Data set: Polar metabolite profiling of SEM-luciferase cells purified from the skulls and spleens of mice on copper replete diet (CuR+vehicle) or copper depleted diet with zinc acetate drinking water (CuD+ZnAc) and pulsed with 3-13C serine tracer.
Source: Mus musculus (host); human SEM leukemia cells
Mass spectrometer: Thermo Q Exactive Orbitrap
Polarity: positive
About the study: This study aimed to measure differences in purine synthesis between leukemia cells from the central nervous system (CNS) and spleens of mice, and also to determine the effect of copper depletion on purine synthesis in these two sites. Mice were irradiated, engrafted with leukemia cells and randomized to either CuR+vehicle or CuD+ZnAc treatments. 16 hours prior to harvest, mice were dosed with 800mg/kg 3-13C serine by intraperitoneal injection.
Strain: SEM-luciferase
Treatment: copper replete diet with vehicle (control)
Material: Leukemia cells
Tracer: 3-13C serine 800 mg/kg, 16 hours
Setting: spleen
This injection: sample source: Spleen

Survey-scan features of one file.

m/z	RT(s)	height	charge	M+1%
73.901	490	2.8e5	-	-
172.079	491	1.1e6	-	-
824.063	491	7.6e5	-	-
332.548	491	6.2e5	-	-
169.043	491	4.2e5	-	-
393.059	491	4.0e5	-	-
531.040	491	3.7e5	-	-
784.553	491	3.2e5	-	-
131.046	492	9.9e5	-	-
146.980	492	8.7e5	-	-
538.987	492	6.7e5	-	-
351.040	492	5.6e5	-	-
770.081	492	5.5e5	-	-
316.046	492	4.9e5	-	-
535.054	492	3.6e5	-	-
211.069	492	2.4e5	-	-
876.080	493	6.8e5	-	-
427.043	493	6.0e5	-	-
832.589	493	4.1e5	-	-
131.162	493	4.0e5	-	-
554.046	493	3.4e5	-	-
205.084	493	2.7e5	-	-
388.015	493	2.7e5	-	-
127.018	494	1.2e6	-	-
126.028	494	8.5e5	-	-
129.065	494	6.1e5	-	-
125.984	494	5.9e5	-	-
486.042	494	4.3e5	-	-
518.029	494	3.9e5	-	-
117.138	494	2.3e5	-	-
387.016	495	5.8e5	-	-
149.999	495	5.0e5	-	-
132.101	495	4.2e5	-	-
419.293	495	4.0e5	-	-
189.030	495	3.7e5	-	-
220.078	495	3.7e5	-	-
354.971	495	3.5e5	-	-
85.052	495	3.3e5	-	-
336.312	495	2.8e5	-	-
147.085	497	8.8e5	-	-
